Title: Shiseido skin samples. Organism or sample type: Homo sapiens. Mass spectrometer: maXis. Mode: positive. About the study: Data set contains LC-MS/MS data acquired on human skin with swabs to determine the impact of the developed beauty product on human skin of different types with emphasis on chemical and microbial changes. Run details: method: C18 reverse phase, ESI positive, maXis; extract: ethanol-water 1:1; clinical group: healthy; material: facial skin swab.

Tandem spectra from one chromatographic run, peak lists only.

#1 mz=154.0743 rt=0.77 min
[87.028, 2]
[96.033, 3]
[105.038, 11]
[105.085, 1]
[114.044, 5]
[115.006, 2]
[118.093, 1]
[125.055, 6]
[133.016, 3]
[134.060, 5]
[135.013, 1]
[135.059, 1]
[136.105, 1]
[144.030, 1]
[149.014, 1]
[151.025, 1]
[154.075, 100]

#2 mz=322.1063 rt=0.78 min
[118.946, 17]
[143.122, 18]
[145.987, 7]
[147.986, 10]
[148.987, 22]
[166.997, 14]
[167.972, 9]
[171.118, 18]
[187.005, 10]
[189.024, 26]
[189.123, 8]
[192.047, 3]
[206.020, 7]
[207.029, 36]
[207.054, 11]
[208.033, 9]
[220.043, 12]
[222.022, 12]
[224.037, 13]
[235.057, 8]
[255.134, 10]
[264.073, 7]
[278.079, 18]
[312.124, 3]
[322.109, 100]

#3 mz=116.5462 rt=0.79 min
[96.034, 30]
[98.965, 17]
[101.058, 23]
[105.038, 100]
[114.059, 25]
[115.010, 21]

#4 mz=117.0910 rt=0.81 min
[96.031, 50]
[99.072, 13]
[105.040, 32]
[114.043, 42]
[117.089, 100]

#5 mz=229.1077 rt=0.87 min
[124.031, 5]
[130.976, 4]
[133.039, 4]
[135.106, 2]
[146.971, 6]
[148.972, 5]
[148.989, 9]
[162.059, 100]
[163.059, 6]
[166.999, 8]
[189.026, 4]
[190.017, 6]
[205.015, 5]
[207.030, 47]
[208.034, 6]

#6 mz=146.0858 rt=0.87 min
[99.026, 17]
[105.041, 15]
[108.061, 15]
[109.064, 12]
[133.030, 6]
[135.051, 18]
[146.085, 100]

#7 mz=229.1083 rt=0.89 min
[128.995, 3]
[130.979, 14]
[133.034, 7]
[133.140, 2]
[134.037, 6]
[135.104, 7]
[148.982, 7]
[161.066, 16]
[162.062, 100]
[163.072, 16]
[167.003, 7]
[170.128, 4]
[189.025, 17]
[189.137, 4]
[207.034, 21]

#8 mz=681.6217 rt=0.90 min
[111.982, 3]
[115.006, 6]
[125.055, 8]
[133.016, 4]
[154.074, 100]
[155.072, 3]
[157.022, 3]
[173.048, 5]
[174.079, 2]
[189.043, 3]
[191.057, 12]
[192.060, 3]
[207.051, 2]
[209.067, 5]
[210.072, 2]
[250.909, 3]
[307.142, 42]
[308.136, 4]
[309.153, 2]
[321.925, 3]
[352.901, 3]
[543.965, 2]
[547.529, 87]
[548.026, 14]
[548.528, 5]
[550.025, 3]
[556.539, 13]
[557.037, 3]
[565.957, 3]
[567.942, 3]
[614.584, 12]
[615.078, 2]
[616.592, 4]
[655.974, 3]
[677.978, 6]
[678.994, 3]

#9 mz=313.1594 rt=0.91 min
[137.037, 4]
[139.035, 11]
[178.045, 2]
[179.064, 7]
[195.083, 2]
[197.076, 10]
[215.040, 3]
[235.111, 9]
[255.070, 3]
[293.153, 100]
[294.156, 8]
[313.160, 5]

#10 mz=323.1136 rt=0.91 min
[102.951, 6]
[112.983, 5]
[117.972, 5]
[130.978, 17]
[142.939, 5]
[143.113, 11]
[145.967, 4]
[146.993, 5]
[148.019, 2]
[148.988, 17]
[149.957, 6]
[150.994, 5]
[151.034, 5]
[160.954, 4]
[161.960, 4]
[173.086, 7]
[186.996, 6]
[188.024, 4]
[189.019, 23]
[189.119, 7]
[190.069, 6]
[205.010, 22]
[205.041, 2]
[207.028, 57]
[207.076, 6]
[208.039, 3]
[209.027, 3]
[222.020, 5]
[224.093, 3]
[236.107, 8]
[258.096, 6]
[265.069, 5]
[278.076, 17]
[287.189, 4]
[297.976, 4]
[323.115, 100]

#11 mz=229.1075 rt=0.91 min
[117.092, 4]
[124.036, 5]
[130.971, 4]
[131.983, 4]
[133.041, 4]
[136.105, 6]
[146.993, 4]
[148.990, 15]
[153.094, 4]
[161.064, 5]
[162.060, 100]
[163.059, 10]
[189.026, 7]
[193.048, 4]
[203.015, 4]
[205.006, 3]
[207.032, 22]
[208.045, 9]

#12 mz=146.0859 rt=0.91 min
[117.048, 19]
[117.065, 31]
[134.034, 35]
[135.056, 41]
[146.085, 100]

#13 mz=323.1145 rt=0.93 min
[90.949, 4]
[100.968, 4]
[120.954, 4]
[130.970, 4]
[146.975, 4]
[148.990, 7]
[149.957, 2]
[164.991, 4]
[166.998, 5]
[187.007, 7]
[188.121, 4]
[189.020, 6]
[189.117, 5]
[197.855, 1]
[205.013, 8]
[205.121, 2]
[207.030, 42]
[208.035, 4]
[209.023, 1]
[220.048, 4]
[221.046, 4]
[222.015, 2]
[224.028, 7]
[224.051, 3]
[225.043, 8]
[245.006, 4]
[250.155, 3]
[257.125, 3]
[265.084, 4]
[278.084, 3]
[319.109, 3]
[321.089, 3]
[323.114, 100]

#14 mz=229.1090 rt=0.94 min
[130.977, 11]
[133.019, 8]
[133.039, 32]
[135.099, 17]
[162.059, 100]
[163.061, 12]
[170.057, 6]
[187.002, 7]
[189.021, 13]
[205.016, 9]
[206.024, 5]
[207.032, 13]
[208.047, 5]

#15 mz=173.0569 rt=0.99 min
[96.035, 7]
[105.043, 7]
[105.065, 2]
[114.043, 6]
[125.055, 3]
[133.017, 3]
[134.041, 3]
[134.058, 13]
[146.997, 2]
[152.026, 2]
[154.075, 100]
[169.043, 4]
[173.053, 6]

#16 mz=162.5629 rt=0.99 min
[117.093, 9]
[128.960, 7]
[133.041, 100]
[142.044, 3]
[146.971, 9]
[148.989, 48]
[149.989, 15]

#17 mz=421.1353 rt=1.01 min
[157.083, 47]
[173.050, 4]
[180.966, 8]
[189.048, 13]
[191.055, 5]
[193.056, 18]
[194.059, 8]
[195.066, 9]
[199.990, 12]
[201.005, 14]
[209.072, 10]
[211.065, 42]
[217.101, 6]
[229.050, 8]
[229.074, 7]
[241.033, 51]
[243.829, 5]
[247.202, 7]
[259.042, 29]
[267.276, 3]
[269.126, 4]
[269.299, 9]
[286.997, 10]
[287.040, 87]
[287.690, 3]
[289.087, 15]
[305.052, 100]
[307.051, 7]
[307.148, 13]
[310.202, 3]
[322.106, 9]
[323.113, 13]
[333.109, 10]
[375.128, 6]
[419.245, 7]
[421.135, 37]

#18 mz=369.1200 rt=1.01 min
[112.964, 5]
[173.046, 7]
[186.100, 4]
[189.022, 17]
[191.062, 11]
[197.227, 9]
[205.026, 11]
[207.031, 35]
[209.070, 7]
[210.072, 6]
[218.127, 10]
[220.150, 5]
[221.059, 7]
[222.010, 11]
[235.022, 9]
[235.051, 2]
[235.091, 6]
[236.021, 9]
[254.050, 12]
[289.117, 6]
[321.130, 8]
[322.058, 2]
[322.137, 3]
[323.112, 100]
[324.122, 21]
[325.847, 4]
[328.054, 6]

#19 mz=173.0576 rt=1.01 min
[87.028, 8]
[105.039, 32]
[114.044, 9]
[116.048, 9]
[125.054, 27]
[134.060, 19]
[151.029, 3]
[154.075, 100]
[155.108, 6]
[171.031, 3]
[173.058, 30]

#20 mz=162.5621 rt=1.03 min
[89.942, 44]
[104.024, 33]
[104.033, 39]
[132.050, 7]
[132.982, 56]
[133.042, 100]
[146.980, 28]
[148.990, 74]
[154.074, 42]
[156.967, 47]

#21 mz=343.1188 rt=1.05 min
[158.081, 3]
[169.036, 6]
[171.059, 7]
[189.042, 23]
[190.043, 5]
[191.056, 28]
[207.031, 8]
[207.054, 8]
[209.011, 9]
[209.063, 6]
[227.037, 29]
[227.877, 2]
[265.094, 8]
[265.149, 2]
[267.094, 12]
[282.274, 8]
[305.128, 3]
[307.146, 100]
[307.186, 7]
[327.201, 5]
[328.209, 10]
[341.273, 6]
[343.118, 34]

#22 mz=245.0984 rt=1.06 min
[116.073, 11]
[154.074, 13]
[154.931, 2]
[156.090, 6]
[178.048, 11]
[212.090, 10]
[245.101, 100]

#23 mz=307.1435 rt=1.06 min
[174.050, 12]
[191.055, 11]
[209.037, 12]
[209.075, 31]
[235.131, 11]
[287.112, 11]
[289.123, 21]
[305.150, 100]
[307.146, 46]

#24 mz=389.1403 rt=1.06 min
[178.070, 7]
[193.093, 11]
[196.958, 6]
[206.082, 8]
[207.033, 6]
[228.092, 6]
[235.109, 7]
[235.129, 8]
[235.215, 8]
[236.115, 7]
[240.907, 9]
[254.140, 5]
[255.044, 42]
[256.012, 8]
[293.079, 3]
[293.154, 100]
[293.230, 6]
[294.154, 32]
[295.146, 8]
[300.911, 4]
[314.080, 5]
[387.230, 6]

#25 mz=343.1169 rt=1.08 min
[157.084, 13]
[171.030, 15]
[173.047, 57]
[191.061, 18]
[207.058, 16]
[209.025, 15]
[209.068, 36]
[211.020, 7]
[227.038, 62]
[227.057, 36]
[229.030, 33]
[235.219, 17]
[245.048, 43]
[286.210, 4]
[295.205, 12]
[301.869, 4]
[307.142, 96]
[327.203, 9]
[328.245, 4]
[341.268, 17]
[343.120, 100]

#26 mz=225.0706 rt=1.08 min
[154.072, 33]
[156.073, 28]
[157.081, 20]
[158.124, 23]
[165.040, 27]
[179.055, 19]
[197.076, 100]
[218.022, 5]
[223.068, 18]
[225.069, 16]

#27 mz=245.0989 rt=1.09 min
[133.014, 11]
[176.074, 13]
[195.008, 13]
[222.064, 7]
[223.083, 7]
[245.098, 100]

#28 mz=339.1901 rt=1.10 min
[136.003, 8]
[144.080, 5]
[146.058, 4]
[154.075, 8]
[159.087, 9]
[163.149, 4]
[170.061, 2]
[188.070, 86]
[189.073, 16]
[203.073, 5]
[204.081, 3]
[205.097, 100]
[206.103, 22]
[291.165, 6]
[322.141, 7]
[337.105, 3]

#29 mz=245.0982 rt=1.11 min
[115.070, 19]
[157.011, 8]
[173.088, 7]
[175.886, 5]
[199.049, 11]
[209.069, 14]
[227.028, 22]
[229.110, 13]
[237.063, 18]
[245.101, 100]

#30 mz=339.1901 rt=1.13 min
[146.051, 5]
[154.004, 8]
[159.094, 4]
[170.059, 5]
[188.036, 7]
[188.069, 94]
[189.069, 8]
[203.081, 5]
[205.096, 100]
[206.015, 3]
[206.099, 16]
[209.064, 4]
[219.118, 4]
[222.086, 6]
[235.113, 4]
[257.009, 2]
[271.258, 4]
[291.165, 6]
[292.191, 7]
[293.147, 5]
[311.020, 7]
[337.101, 5]

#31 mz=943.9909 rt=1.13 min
[188.811, 26]
[204.227, 26]
[232.057, 30]
[312.012, 26]
[498.957, 100]
[579.814, 70]
[603.400, 26]
[614.873, 80]
[714.763, 58]
[717.922, 32]
[807.021, 59]

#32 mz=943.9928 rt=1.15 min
[158.050, 13]
[559.748, 18]
[572.132, 5]
[594.714, 9]
[616.561, 9]
[636.846, 15]
[657.731, 16]
[673.171, 14]
[682.072, 29]
[698.966, 19]
[753.946, 11]
[759.796, 13]
[814.860, 17]
[943.992, 100]

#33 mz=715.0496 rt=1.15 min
[272.900, 11]
[314.864, 17]
[335.099, 18]
[350.871, 13]
[356.809, 14]
[369.063, 10]
[370.965, 12]
[374.831, 14]
[376.819, 13]
[392.826, 21]
[393.833, 10]
[394.857, 17]
[410.840, 13]
[411.844, 16]
[412.836, 15]
[430.842, 13]
[436.851, 15]
[446.866, 60]
[453.770, 13]
[460.919, 12]
[464.847, 10]
[464.880, 20]
[466.876, 13]
[466.984, 32]
[470.751, 16]
[484.895, 13]
[485.925, 16]
[502.987, 14]
[563.943, 9]
[579.983, 12]
[580.956, 100]
[581.963, 16]
[582.953, 10]
[583.056, 19]
[632.891, 10]
[652.993, 15]

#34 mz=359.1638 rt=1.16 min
[157.083, 100]
[158.087, 11]
[159.144, 2]
[161.129, 13]
[187.000, 14]
[195.054, 28]
[205.014, 8]
[207.025, 11]
[213.067, 8]
[223.045, 35]
[224.050, 7]
[225.001, 26]
[225.078, 16]
[229.277, 11]
[231.072, 9]
[241.005, 10]
[241.055, 54]
[243.060, 12]
[245.051, 7]
[252.973, 2]
[261.100, 9]
[285.174, 9]
[311.138, 8]
[335.040, 3]
[357.140, 10]

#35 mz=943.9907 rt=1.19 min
[157.082, 23]
[215.045, 13]
[367.701, 3]
[374.779, 3]
[379.979, 13]
[476.159, 13]
[631.804, 10]
[681.806, 13]
[724.822, 9]
[943.989, 100]

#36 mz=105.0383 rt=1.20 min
[105.024, 100]
[105.499, 63]

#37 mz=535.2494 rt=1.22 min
[171.031, 19]
[191.048, 10]
[212.171, 3]
[257.080, 11]
[263.071, 12]
[267.067, 11]
[268.982, 17]
[281.893, 12]
[293.015, 5]
[299.053, 33]
[303.084, 17]
[317.065, 9]
[318.115, 17]
[319.124, 10]
[337.935, 14]
[355.952, 11]
[357.134, 7]
[364.108, 8]
[373.880, 8]
[383.103, 6]
[383.140, 51]
[392.076, 4]
[396.997, 8]
[399.151, 7]
[401.096, 10]
[401.159, 100]
[401.263, 7]
[402.151, 14]
[403.160, 15]
[403.206, 13]
[437.113, 19]
[491.115, 11]
[508.956, 8]
[515.024, 9]

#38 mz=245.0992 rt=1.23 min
[97.991, 12]
[111.115, 12]
[180.919, 14]
[183.125, 6]
[184.966, 8]
[211.009, 18]
[229.116, 13]
[245.099, 100]

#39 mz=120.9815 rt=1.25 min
[79.018, 35]
[84.958, 72]
[97.051, 46]
[102.970, 100]

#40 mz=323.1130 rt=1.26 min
[148.985, 70]
[164.984, 45]
[169.047, 10]
[173.141, 56]
[205.008, 42]
[206.027, 70]
[207.030, 59]
[219.046, 39]
[224.031, 75]
[226.054, 48]
[237.064, 7]
[267.095, 26]
[276.945, 40]
[277.093, 100]
[279.117, 56]
[304.155, 28]
[307.213, 61]
